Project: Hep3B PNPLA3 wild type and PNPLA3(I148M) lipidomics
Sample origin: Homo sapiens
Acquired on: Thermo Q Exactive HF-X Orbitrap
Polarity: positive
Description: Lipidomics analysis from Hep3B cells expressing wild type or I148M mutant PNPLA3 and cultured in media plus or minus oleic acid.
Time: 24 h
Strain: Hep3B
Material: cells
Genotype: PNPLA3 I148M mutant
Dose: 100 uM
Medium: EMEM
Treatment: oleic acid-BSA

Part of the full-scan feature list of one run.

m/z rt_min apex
551.5032 22.53 1.9e6
938.0093 22.53 6.4e5
937.7885 22.53 5.8e5
1033.9111 22.53 5.7e5
826.7421 22.54 1.1e6
1019.8890 22.54 5.8e5
1070.9674 22.54 5.8e5
786.6003 22.56 7.6e5
1052.9589 22.57 7.7e5
996.9313 22.59 7.6e5
211.1328 22.63 8.0e5
1007.8983 22.65 2.9e6
1058.9672 22.65 1.5e6
1023.8719 22.65 9.1e5
1000.9018 22.65 7.0e5
1026.9426 22.65 6.5e5
703.6562 22.66 1.3e6
946.9158 22.68 3.9e6
750.7121 22.68 2.1e6
1483.3909 22.68 9.7e5
1047.9284 22.69 3.2e6
981.8825 22.69 2.9e6
1069.9875 22.69 2.7e6
1098.9997 22.69 1.5e6
1032.9522 22.69 1.5e6
1063.9017 22.69 9.3e5
997.8558 22.69 7.7e5
1263.1882 22.71 6.8e5
647.6334 22.72 1.7e6
925.8555 22.72 5.7e5
920.9002 22.74 6.6e6
1092.9888 22.74 2.3e6
1068.9856 22.74 1.5e6
739.5718 22.74 6.2e5
704.6300 22.75 1.7e6
1212.9892 22.75 1.1e6
955.8669 22.75 9.9e5
730.6585 22.77 1.2e6
1723.6218 22.77 6.9e5
257.2264 22.77 6.7e5
1436.3101 22.79 2.4e6
1076.0144 22.79 1.3e6
780.7230 22.79 1.2e6
621.6191 22.79 1.2e6
1414.3317 22.79 8.1e5
243.2110 22.79 6.3e5
1066.9732 22.80 2.8e6
894.8845 22.80 2.8e6
751.7109 22.80 1.6e6
776.7280 22.81 1.7e6
750.7121 22.81 1.7e6
1457.3749 22.81 1.6e6
1483.3917 22.81 7.1e5
689.6430 22.83 7.0e5
1037.8873 22.87 3.0e6
1040.9570 22.87 1.9e6
802.7423 22.87 8.3e5
1072.9834 22.89 4.3e6
717.6745 22.89 2.5e6
603.5342 22.89 1.3e6
1056.9898 22.90 1.2e6
546.2850 22.90 8.3e5
1989.8697 22.90 6.8e5
1032.9823 22.92 1.4e6
1963.8537 22.92 8.4e5
681.5943 22.92 6.0e5
1046.9679 22.93 5.0e6
1011.8702 22.93 3.1e6
577.5188 22.93 1.5e6
981.8765 22.93 5.6e5
1672.5912 22.95 5.7e5
691.6602 22.97 1.8e6
370.3549 22.97 1.5e6
1379.3272 22.97 1.2e6
934.9156 22.97 6.6e5
663.6394 22.98 8.5e5
969.8823 22.99 5.4e6
1020.9525 22.99 2.5e6
1027.9113 22.99 9.3e5
551.5037 23.01 7.5e5
1030.9740 23.09 3.5e6
1071.0052 23.12 5.4e6
890.8902 23.12 5.7e5
1004.9584 23.16 6.3e6
974.9476 23.16 5.8e5
986.8825 23.16 5.5e5
1331.2502 23.18 1.4e6
760.6897 23.20 7.3e5
1241.0207 23.20 6.2e5
948.9309 23.23 1.3e6
717.6120 23.23 9.8e5
778.7445 23.23 9.2e5
978.9426 23.24 4.8e6
922.9155 23.31 7.1e5
1049.9447 23.31 5.8e5
757.6839 23.35 1.3e6
338.3414 23.35 1.3e6
256.2633 23.35 9.0e5
1492.3708 23.37 2.8e6
1104.0449 23.37 1.5e6
1470.3950 23.37 1.2e6
808.7538 23.37 1.2e6
243.2109 23.37 9.4e5
257.2263 23.37 8.5e5
287.2730 23.37 8.3e5
760.6750 23.37 8.0e5
215.1794 23.37 6.0e5
259.2419 23.37 5.6e5
773.6559 23.37 5.6e5
779.7397 23.38 1.7e6
1281.0523 23.41 1.7e6
778.7441 23.41 8.8e5
1513.4383 23.41 8.4e5
1023.9292 23.44 9.4e5
997.9132 23.52 1.5e6
1048.9836 23.54 6.2e5
369.3515 23.62 2.8e6
1099.0360 23.63 1.2e6
1399.3134 23.72 5.7e5
1073.0206 23.80 1.8e6
760.6896 23.80 8.2e5
1006.9733 23.84 5.9e5
1047.0045 23.91 1.6e6
760.6755 23.96 6.8e5
1543.4843 24.03 7.0e6
780.7589 24.03 4.2e6
1548.4342 24.03 7.4e5
1020.9883 24.15 1.3e6
1491.4525 24.35 2.4e6
754.7429 24.35 6.6e5
369.3513 24.37 6.6e6
1101.0515 24.44 6.7e5
1075.0363 24.55 6.6e5
369.3513 24.79 8.4e5
271.1515 24.92 1.8e6
1028.9155 25.00 7.1e5
441.2973 25.01 6.4e5
876.8011 25.03 3.6e6
903.8200 25.03 3.5e6
213.0869 25.03 1.5e6
850.7849 25.03 1.4e6
848.7699 25.03 1.3e6
217.1046 25.03 1.3e6
875.7886 25.03 8.9e5
881.7562 25.03 8.7e5
498.9011 25.03 6.2e5
822.7542 25.03 5.7e5
226.9515 25.04 5.2e6
294.9388 25.04 1.4e6
288.9220 25.04 1.3e6
362.9262 25.04 1.2e6
907.7721 25.04 1.1e6
430.9137 25.04 1.1e6
242.9255 25.04 8.8e5
930.8483 25.04 7.7e5
265.1322 25.04 6.5e5
215.1252 25.04 5.8e5
923.7451 25.04 5.7e5
272.9443 25.06 9.1e5
220.9347 25.06 8.5e5
356.9093 25.06 5.8e5
230.1238 25.07 1.7e6
249.1547 25.07 9.3e5
211.0927 25.09 5.5e5
760.5849 25.13 7.0e6
786.6005 25.13 4.4e6
734.5688 25.13 1.1e6
732.5531 25.13 6.4e5
758.5690 25.13 5.7e5
246.1013 25.15 3.0e6
573.9000 25.15 6.5e5
205.0748 25.15 6.0e5
227.0702 25.18 4.3e6
285.2171 25.18 5.7e5
316.0015 25.20 6.9e5
208.0393 25.28 1.9e6
